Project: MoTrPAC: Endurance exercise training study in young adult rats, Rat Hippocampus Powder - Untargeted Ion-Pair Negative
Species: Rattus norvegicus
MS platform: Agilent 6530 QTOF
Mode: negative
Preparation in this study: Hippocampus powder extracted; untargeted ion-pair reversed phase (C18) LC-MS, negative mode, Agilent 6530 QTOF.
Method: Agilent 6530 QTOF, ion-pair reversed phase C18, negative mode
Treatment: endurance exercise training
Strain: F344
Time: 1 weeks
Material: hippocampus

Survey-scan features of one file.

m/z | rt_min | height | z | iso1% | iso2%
758.167 | 1.45 | 2.9e3 | - | - | -
1040.203 | 1.45 | 2.7e3 | - | - | -
1159.243 | 1.45 | 2.0e3 | - | - | -
1082.249 | 1.45 | 1.8e3 | - | - | -
941.230 | 1.45 | 1.6e3 | - | - | -
1139.175 | 1.45 | 1.4e3 | - | - | -
774.138 | 1.45 | 1.4e3 | - | - | -
957.203 | 1.45 | 1.3e3 | - | - | -
1197.197 | 1.45 | 1.1e3 | - | - | -
1078.156 | 1.45 | 1.0e3 | - | - | -
921.167 | 1.45 | 9.9e2 | - | - | -
802.055 | 1.45 | 9.9e2 | - | - | -
303.013 | 1.47 | 3.5e3 | - | - | -
971.248 | 1.47 | 2.1e3 | 1 | 39 | -
1181.219 | 1.47 | 1.9e3 | 1 | 49 | -
1029.173 | 1.47 | 1.7e3 | - | - | -
318.986 | 1.47 | 1.5e3 | - | - | -
789.184 | 1.47 | 1.4e3 | - | - | -
1071.221 | 1.47 | 1.3e3 | - | - | -
1117.193 | 1.47 | 8.8e2 | - | - | -
1108.169 | 1.48 | 2.1e3 | - | - | -
506.144 | 1.48 | 2.0e3 | - | - | -
486.079 | 1.48 | 1.8e3 | - | - | -
174.041 | 1.48 | 1.8e3 | - | - | -
967.155 | 1.48 | 1.8e3 | - | - | -
1134.247 | 1.48 | 1.6e3 | - | - | -
1106.074 | 1.48 | 1.4e3 | - | - | -
1114.183 | 1.48 | 1.3e3 | - | - | -
1150.218 | 1.48 | 1.2e3 | - | - | -
963.058 | 1.48 | 1.1e3 | - | - | -
141.016 | 1.48 | 1.1e3 | - | - | -
481.987 | 1.48 | 9.9e2 | - | - | -
384.082 | 1.48 | 9.9e2 | - | - | -
648.165 | 1.48 | 9.7e2 | - | - | -
562.068 | 1.48 | 9.0e2 | - | - | -
142.999 | 1.48 | 8.9e2 | - | - | -
1151.130 | 1.48 | 8.5e2 | - | - | -
746.135 | 1.50 | 3.4e3 | - | - | -
951.182 | 1.50 | 2.8e3 | 1 | 34 | -
314.030 | 1.50 | 2.0e3 | - | - | -
806.069 | 1.50 | 2.0e3 | - | - | -
830.228 | 1.50 | 1.9e3 | 1 | 38 | -
685.116 | 1.50 | 1.4e3 | - | - | -
1084.090 | 1.50 | 1.3e3 | - | - | -
989.134 | 1.50 | 1.3e3 | - | - | -
943.073 | 1.50 | 1.2e3 | - | - | -
116.073 | 1.50 | 1.1e3 | - | - | -
627.098 | 1.52 | 3.6e3 | - | - | -
1092.202 | 1.52 | 3.4e3 | - | - | -
925.106 | 1.52 | 3.1e3 | 1 | 31 | -
931.118 | 1.52 | 1.9e3 | 1 | 36 | -
1112.266 | 1.52 | 1.8e3 | 1 | 36 | -
1130.152 | 1.52 | 1.7e3 | - | - | -
973.164 | 1.52 | 1.4e3 | - | - | -
910.137 | 1.52 | 1.2e3 | 1 | 42 | -
1094.119 | 1.52 | 1.1e3 | - | - | -
848.118 | 1.52 | 1.0e3 | - | - | -
1104.075 | 1.52 | 9.9e2 | - | - | -
1066.125 | 1.53 | 2.7e3 | 1 | 35 | 26
643.070 | 1.53 | 2.3e3 | - | - | -
563.070 | 1.53 | 2.2e3 | - | - | -
790.099 | 1.53 | 2.0e3 | - | - | -
1126.138 | 1.53 | 1.4e3 | - | - | -
649.080 | 1.53 | 1.3e3 | - | - | -
923.008 | 1.53 | 1.3e3 | - | - | -
760.009 | 1.53 | 1.1e3 | - | - | -
985.126 | 1.53 | 1.1e3 | - | - | -
1193.175 | 1.53 | 1.1e3 | - | - | -
986.126 | 1.55 | 3.5e3 | 1 | 36 | 25
1088.106 | 1.55 | 2.8e3 | 1 | 35 | -
784.087 | 1.55 | 2.6e3 | - | - | -
810.164 | 1.55 | 2.4e3 | - | - | -
1152.141 | 1.55 | 1.3e3 | - | - | -
901.029 | 1.55 | 9.8e2 | - | - | -
1086.010 | 1.55 | 9.4e2 | - | - | -
868.088 | 1.55 | 8.6e2 | - | - | -
1149.126 | 1.57 | 3.5e3 | 1 | 38 | -
585.051 | 1.57 | 2.9e3 | - | - | -
460.005 | 1.57 | 2.8e3 | - | - | -
606.119 | 1.57 | 2.4e3 | - | - | -
1072.137 | 1.57 | 2.3e3 | - | - | -
748.051 | 1.57 | 2.3e3 | - | - | -
824.042 | 1.57 | 1.4e3 | - | - | -
1126.059 | 1.57 | 1.1e3 | - | - | -
1144.030 | 1.57 | 1.0e3 | - | - | -
764.022 | 1.58 | 2.9e3 | - | - | -
1127.145 | 1.58 | 2.5e3 | 1 | 39 | -
1171.108 | 1.58 | 2.4e3 | - | - | -
947.087 | 1.58 | 2.2e3 | 1 | 43 | -
889.072 | 1.58 | 2.2e3 | - | - | -
1108.067 | 1.58 | 1.1e3 | - | - | -
1042.046 | 1.58 | 9.6e2 | - | - | -
1008.108 | 1.60 | 3.5e3 | 1 | 22 | -
601.021 | 1.60 | 3.2e3 | 1 | 17 | -
883.060 | 1.60 | 2.8e3 | - | - | -
742.041 | 1.60 | 2.7e3 | - | - | -
1024.075 | 1.60 | 2.6e3 | - | - | -
905.041 | 1.60 | 2.6e3 | - | - | -
1030.089 | 1.60 | 2.2e3 | - | - | -
1187.078 | 1.60 | 2.2e3 | 1 | 46 | -
1165.096 | 1.60 | 2.2e3 | - | - | -
623.004 | 1.60 | 2.1e3 | - | - | -
1062.027 | 1.60 | 1.2e3 | 1 | 45 | 94
781.992 | 1.60 | 1.2e3 | - | - | -
921.010 | 1.60 | 1.2e3 | - | - | -
665.050 | 1.60 | 1.1e3 | - | - | -
1061.016 | 1.60 | 1.1e3 | - | - | -
477.971 | 1.60 | 1.0e3 | - | - | -
1166.004 | 1.60 | 9.7e2 | - | - | -
726.070 | 1.62 | 3.7e3 | - | - | -
481.989 | 1.62 | 1.6e3 | - | - | -
1051.154 | 1.62 | 1.4e3 | - | - | -
1193.092 | 1.62 | 1.0e3 | - | - | -
911.051 | 1.62 | 9.2e2 | - | - | -
867.089 | 1.63 | 3.5e3 | - | - | -
1046.060 | 1.63 | 2.5e3 | - | - | -
927.024 | 1.63 | 1.7e3 | - | - | -
786.005 | 1.63 | 1.6e3 | - | - | -
969.071 | 1.63 | 1.4e3 | - | - | -
965.058 | 1.63 | 1.2e3 | - | - | -
1052.071 | 1.63 | 1.1e3 | - | - | -
1090.023 | 1.63 | 1.1e3 | - | - | -
819.941 | 1.63 | 9.1e2 | - | - | -
1172.111 | 1.63 | 8.9e2 | - | - | -
239.938 | 1.65 | 2.9e3 | - | - | -
383.098 | 1.65 | 2.0e3 | - | - | -
1084.009 | 1.65 | 1.3e3 | - | - | -
949.007 | 1.65 | 1.2e3 | - | - | -
629.014 | 1.65 | 1.0e3 | - | - | -
942.991 | 1.65 | 1.0e3 | - | - | -
1123.969 | 1.65 | 9.9e2 | - | - | -
1128.062 | 1.65 | 9.6e2 | - | - | -
803.968 | 1.65 | 9.0e2 | - | - | -
466.014 | 1.67 | 1.8e3 | - | - | -
1068.043 | 1.67 | 1.6e3 | - | - | -
1110.090 | 1.67 | 1.5e3 | - | - | -
964.975 | 1.67 | 1.3e3 | - | - | -
644.985 | 1.67 | 9.3e2 | - | - | -
1112.005 | 1.67 | 9.0e2 | - | - | -
1009.023 | 1.67 | 9.0e2 | - | - | -
1132.074 | 1.67 | 8.9e2 | - | - | -
1105.989 | 1.67 | 8.9e2 | - | - | -
982.994 | 1.68 | 2.4e3 | - | - | -
607.034 | 1.68 | 2.0e3 | - | - | -
243.063 | 1.68 | 1.7e3 | - | - | -
770.033 | 1.68 | 1.2e3 | - | - | -
801.974 | 1.68 | 1.1e3 | - | - | -
1074.054 | 1.68 | 9.0e2 | - | - | -
828.051 | 1.70 | 1.1e3 | - | - | -
807.985 | 1.70 | 9.8e2 | - | - | -
970.990 | 1.70 | 9.5e2 | - | - | -
542.003 | 1.70 | 9.4e2 | - | - | -
400.985 | 1.70 | 9.2e2 | - | - | -
823.956 | 1.70 | 9.1e2 | - | - | -
194.906 | 1.75 | 9.4e2 | - | - | -
661.040 | 1.75 | 8.6e2 | - | - | -
111.021 | 1.78 | 2.0e3 | - | - | -
319.077 | 1.78 | 1.7e3 | - | - | -
388.036 | 1.78 | 1.2e3 | - | - | -
145.063 | 1.78 | 1.0e3 | - | - | -
401.987 | 1.78 | 9.8e2 | - | - | -
148.044 | 1.80 | 2.0e3 | - | - | -
955.973 | 1.80 | 1.9e3 | 1 | 29 | -
375.135 | 1.80 | 1.3e3 | - | - | -
477.067 | 1.80 | 1.3e3 | - | - | -
406.008 | 1.80 | 1.1e3 | - | - | -
483.990 | 1.80 | 1.0e3 | - | - | -
230.047 | 1.82 | 1.9e3 | - | - | -
59.015 | 1.82 | 9.2e2 | - | - | -
564.001 | 1.82 | 9.2e2 | - | - | -
117.930 | 1.83 | 1.5e3 | - | - | -
234.977 | 1.83 | 1.3e3 | - | - | -
646.004 | 1.83 | 1.3e3 | - | - | -
488.009 | 1.83 | 1.0e3 | - | - | -
546.024 | 1.83 | 9.9e2 | - | - | -
469.028 | 1.83 | 9.0e2 | - | - | -
470.038 | 1.85 | 1.6e3 | - | - | -
570.013 | 1.85 | 1.1e3 | - | - | -
1038.933 | 1.87 | 1.6e3 | - | - | -
143.992 | 1.87 | 1.0e3 | - | - | -
565.995 | 1.87 | 9.0e2 | - | - | -
146.966 | 1.88 | 1.2e3 | - | - | -
738.950 | 1.88 | 9.2e2 | - | - | -
614.930 | 1.88 | 9.1e2 | - | - | -
141.017 | 1.90 | 2.7e3 | - | - | -
714.955 | 1.90 | 9.9e2 | - | - | -
476.967 | 1.90 | 9.1e2 | - | - | -
516.952 | 1.90 | 8.6e2 | - | - | -
621.000 | 1.92 | 1.3e3 | - | - | -
132.924 | 1.92 | 8.6e2 | - | - | -
696.933 | 1.92 | 8.6e2 | - | - | -
480.986 | 1.93 | 1.8e3 | - | - | -
580.982 | 1.93 | 1.1e3 | - | - | -
562.985 | 1.93 | 1.1e3 | - | - | -
392.966 | 1.93 | 1.0e3 | - | - | -
596.962 | 1.95 | 8.7e2 | - | - | -
545.014 | 1.97 | 1.3e3 | - | - | -
680.958 | 1.97 | 1.0e3 | - | - | -
374.992 | 1.98 | 1.8e3 | - | - | -
414.979 | 1.98 | 1.3e3 | - | - | -
479.004 | 2.00 | 1.7e3 | - | - | -
234.973 | 2.00 | 1.6e3 | - | - | -
632.956 | 2.00 | 9.5e2 | - | - | -
556.971 | 2.02 | 1.9e3 | - | - | -
234.957 | 2.02 | 1.5e3 | - | - | -
572.966 | 2.02 | 1.5e3 | - | - | -
738.940 | 2.02 | 1.2e3 | - | - | -
674.942 | 2.02 | 1.0e3 | - | - | -
703.002 | 2.02 | 9.1e2 | - | - | -
640.968 | 2.02 | 8.9e2 | - | - | -
332.975 | 2.02 | 8.5e2 | - | - | -
592.935 | 2.03 | 1.5e3 | - | - | -
299.007 | 2.03 | 1.3e3 | - | - | -
533.040 | 2.03 | 1.3e3 | - | - | -
496.977 | 2.03 | 1.3e3 | - | - | -
656.952 | 2.03 | 1.1e3 | - | - | -
662.990 | 2.03 | 1.0e3 | - | - | -
561.000 | 2.03 | 1.0e3 | - | - | -
397.006 | 2.05 | 2.6e3 | - | - | -
293.052 | 2.05 | 1.3e3 | - | - | -
578.979 | 2.05 | 1.0e3 | - | - | -
451.041 | 2.05 | 1.0e3 | - | - | -
558.965 | 2.05 | 9.4e2 | - | - | -
590.946 | 2.05 | 9.1e2 | - | - | -
422.998 | 2.05 | 8.6e2 | - | - | -
538.999 | 2.07 | 1.5e3 | - | - | -
638.974 | 2.07 | 1.4e3 | - | - | -
574.952 | 2.07 | 1.4e3 | - | - | -
580.988 | 2.07 | 1.2e3 | - | - | -
720.974 | 2.07 | 9.5e2 | - | - | -
658.957 | 2.07 | 9.3e2 | - | - | -
220.009 | 2.07 | 8.6e2 | - | - | -
463.013 | 2.08 | 2.5e3 | - | - | -
456.999 | 2.08 | 1.2e3 | - | - | -
490.962 | 2.08 | 1.1e3 | - | - | -
957.967 | 2.08 | 9.6e2 | - | - | -
321.019 | 2.08 | 8.7e2 | - | - | -
381.010 | 2.10 | 1.3e3 | - | - | -
474.968 | 2.10 | 1.2e3 | - | - | -
442.044 | 2.13 | 1.3e3 | - | - | -
420.058 | 2.13 | 1.2e3 | - | - | -
491.133 | 2.17 | 2.0e3 | - | - | -
409.129 | 2.17 | 1.7e3 | - | - | -
124.008 | 2.17 | 1.2e3 | - | - | -
548.034 | 2.17 | 1.1e3 | - | - | -
1062.017 | 2.17 | 9.0e2 | - | - | -
470.056 | 2.18 | 1.6e3 | - | - | -
568.224 | 2.18 | 1.2e3 | - | - | -
459.114 | 2.18 | 1.2e3 | - | - | -
383.125 | 2.18 | 1.2e3 | - | - | -
130.087 | 2.18 | 1.2e3 | - | - | -
509.104 | 2.18 | 1.2e3 | - | - | -
567.119 | 2.18 | 8.7e2 | - | - | -
405.104 | 2.18 | 8.5e2 | - | - | -
180.067 | 2.20 | 2.8e3 | - | - | -
333.143 | 2.20 | 1.8e3 | - | - | -
486.220 | 2.20 | 1.5e3 | - | - | -
497.150 | 2.20 | 1.3e3 | - | - | -
376.098 | 2.20 | 1.1e3 | - | - | -
612.191 | 2.20 | 1.0e3 | - | - | -
687.161 | 2.22 | 1.3e3 | - | - | -
540.113 | 2.22 | 9.9e2 | - | - | -
236.004 | 2.22 | 9.7e2 | - | - | -
415.147 | 2.23 | 1.5e3 | - | - | -
554.059 | 2.23 | 1.0e3 | - | - | -
288.077 | 2.25 | 1.6e3 | - | - | -
325.041 | 2.25 | 1.5e3 | - | - | -
541.124 | 2.25 | 1.2e3 | - | - | -
636.057 | 2.28 | 1.1e3 | - | - | -
957.972 | 2.28 | 1.0e3 | - | - | -
574.943 | 2.28 | 1.0e3 | - | - | -
712.042 | 2.28 | 8.6e2 | - | - | -
534.086 | 2.30 | 2.3e3 | - | - | -
552.058 | 2.30 | 2.1e3 | - | - | -
546.040 | 2.30 | 2.0e3 | - | - | -
299.006 | 2.30 | 9.1e2 | - | - | -
452.083 | 2.31 | 2.4e3 | - | - | -
117.929 | 2.31 | 2.2e3 | - | - | -
634.062 | 2.31 | 1.5e3 | - | - | -
616.086 | 2.31 | 1.4e3 | - | - | -
705.133 | 2.31 | 1.3e3 | - | - | -
611.175 | 2.31 | 1.2e3 | - | - | -
610.065 | 2.31 | 1.0e3 | - | - | -
629.148 | 2.31 | 8.9e2 | - | - | -
370.080 | 2.33 | 2.4e3 | - | - | -
541.129 | 2.33 | 2.2e3 | - | - | -
539.130 | 2.33 | 1.3e3 | - | - | -
781.119 | 2.33 | 1.2e3 | - | - | -
458.104 | 2.33 | 1.2e3 | - | - | -
446.066 | 2.33 | 1.2e3 | - | - | -
528.067 | 2.33 | 1.1e3 | - | - | -
621.133 | 2.33 | 1.0e3 | - | - | -
464.035 | 2.33 | 9.1e2 | - | - | -
630.037 | 2.33 | 9.0e2 | - | - | -
453.193 | 2.33 | 8.9e2 | - | - | -
424.137 | 2.35 | 1.6e3 | - | - | -
649.194 | 2.35 | 1.5e3 | - | - | -
682.255 | 2.35 | 1.4e3 | - | - | -
377.122 | 2.35 | 1.4e3 | - | - | -
132.924 | 2.35 | 1.3e3 | - | - | -
707.123 | 2.35 | 1.3e3 | - | - | -
576.159 | 2.35 | 1.2e3 | - | - | -
625.134 | 2.35 | 1.1e3 | - | - | -
698.115 | 2.35 | 1.0e3 | - | - | -
713.230 | 2.35 | 9.9e2 | - | - | -
570.140 | 2.35 | 9.6e2 | - | - | -
436.096 | 2.35 | 9.5e2 | - | - | -
423.082 | 2.35 | 8.6e2 | - | - | -
441.154 | 2.36 | 3.6e3 | 1 | 33 | -
359.150 | 2.36 | 3.4e3 | - | - | -
447.172 | 2.36 | 3.4e3 | - | - | -
594.231 | 2.36 | 3.0e3 | - | - | -
583.300 | 2.36 | 2.9e3 | - | - | -
589.320 | 2.36 | 2.6e3 | - | - | -
696.273 | 2.36 | 2.1e3 | - | - | -
512.081 | 2.36 | 2.1e3 | - | - | -
665.304 | 2.36 | 2.1e3 | - | - | -
605.160 | 2.36 | 2.0e3 | - | - | -
530.198 | 2.36 | 1.9e3 | - | - | -
671.323 | 2.36 | 1.9e3 | - | - | -
612.202 | 2.36 | 1.9e3 | - | - | -
796.249 | 2.36 | 1.6e3 | - | - | -
747.309 | 2.36 | 1.5e3 | - | - | -
765.276 | 2.36 | 1.4e3 | - | - | -
524.264 | 2.36 | 1.4e3 | - | - | -
601.270 | 2.36 | 1.4e3 | - | - | -
646.177 | 2.36 | 1.4e3 | - | - | -
595.340 | 2.36 | 1.4e3 | - | - | -
855.370 | 2.36 | 1.3e3 | - | - | -
694.203 | 2.36 | 1.3e3 | - | - | -
536.217 | 2.36 | 1.1e3 | - | - | -
454.216 | 2.36 | 1.0e3 | - | - | -
753.325 | 2.36 | 9.9e2 | - | - | -
577.109 | 2.36 | 9.6e2 | - | - | -
742.394 | 2.36 | 9.5e2 | - | - | -
569.186 | 2.36 | 8.8e2 | - | - | -
561.171 | 2.38 | 3.9e3 | 1 | 38 | 47
512.226 | 2.38 | 3.4e3 | 1 | 37 | -
555.235 | 2.38 | 3.2e3 | - | - | -
518.246 | 2.38 | 3.2e3 | - | - | -
365.169 | 2.38 | 3.1e3 | - | - | -
402.159 | 2.38 | 2.9e3 | - | - | -
212.091 | 2.38 | 2.9e3 | - | - | -
442.262 | 2.38 | 2.7e3 | - | - | -
567.189 | 2.38 | 2.6e3 | - | - | -
558.163 | 2.38 | 2.4e3 | - | - | -
130.088 | 2.38 | 2.3e3 | - | - | -
543.199 | 2.38 | 2.2e3 | - | - | -
600.249 | 2.38 | 2.0e3 | - | - | -
714.247 | 2.38 | 1.9e3 | 1 | 56 | 94
459.126 | 2.38 | 1.9e3 | - | - | -
720.266 | 2.38 | 1.8e3 | - | - | -
676.234 | 2.38 | 1.8e3 | - | - | -
623.133 | 2.38 | 1.7e3 | - | - | -
490.099 | 2.38 | 1.6e3 | - | - | -
448.191 | 2.38 | 1.5e3 | - | - | -
770.186 | 2.38 | 1.4e3 | - | - | -
599.142 | 2.38 | 1.4e3 | - | - | -
688.186 | 2.38 | 1.4e3 | - | - | -
379.172 | 2.38 | 1.3e3 | - | - | -
683.271 | 2.38 | 1.3e3 | - | - | -
1079.944 | 2.38 | 1.3e3 | - | - | -
465.145 | 2.38 | 1.3e3 | - | - | -
617.112 | 2.38 | 1.2e3 | - | - | -
827.217 | 2.38 | 1.1e3 | - | - | -
569.091 | 2.38 | 1.1e3 | - | - | -
523.055 | 2.38 | 1.1e3 | - | - | -
585.100 | 2.38 | 1.1e3 | - | - | -
588.209 | 2.38 | 1.0e3 | - | - | -
758.234 | 2.38 | 1.0e3 | - | - | -
545.146 | 2.38 | 9.9e2 | - | - | -
594.080 | 2.38 | 9.2e2 | - | - | -
625.202 | 2.40 | 3.9e3 | 1 | 31 | -
430.224 | 2.40 | 3.9e3 | 1 | 22 | -
289.184 | 2.40 | 2.9e3 | - | - | -
631.220 | 2.40 | 2.9e3 | - | - | -
130.945 | 2.40 | 2.7e3 | - | - | -
487.089 | 2.40 | 2.5e3 | - | - | -
702.295 | 2.40 | 2.4e3 | 1 | 45 | -
564.186 | 2.40 | 1.8e3 | - | - | -
529.176 | 2.40 | 1.8e3 | - | - | -
647.179 | 2.40 | 1.7e3 | - | - | -
484.162 | 2.40 | 1.6e3 | - | - | -
699.114 | 2.40 | 1.6e3 | - | - | -
560.146 | 2.40 | 1.6e3 | - | - | -
110.026 | 2.40 | 1.5e3 | - | - | -
412.113 | 2.40 | 1.5e3 | - | - | -
500.124 | 2.40 | 1.4e3 | - | - | -
514.075 | 2.40 | 1.4e3 | - | - | -
778.277 | 2.40 | 1.4e3 | - | - | -
543.124 | 2.40 | 1.3e3 | - | - | -
681.135 | 2.40 | 1.3e3 | - | - | -
725.176 | 2.40 | 1.3e3 | - | - | -
215.065 | 2.40 | 1.3e3 | - | - | -
729.182 | 2.40 | 1.2e3 | - | - | -
417.071 | 2.40 | 1.2e3 | - | - | -
371.189 | 2.40 | 1.2e3 | - | - | -
388.053 | 2.40 | 1.1e3 | - | - | -
670.210 | 2.40 | 1.1e3 | - | - | -
571.197 | 2.40 | 1.1e3 | - | - | -
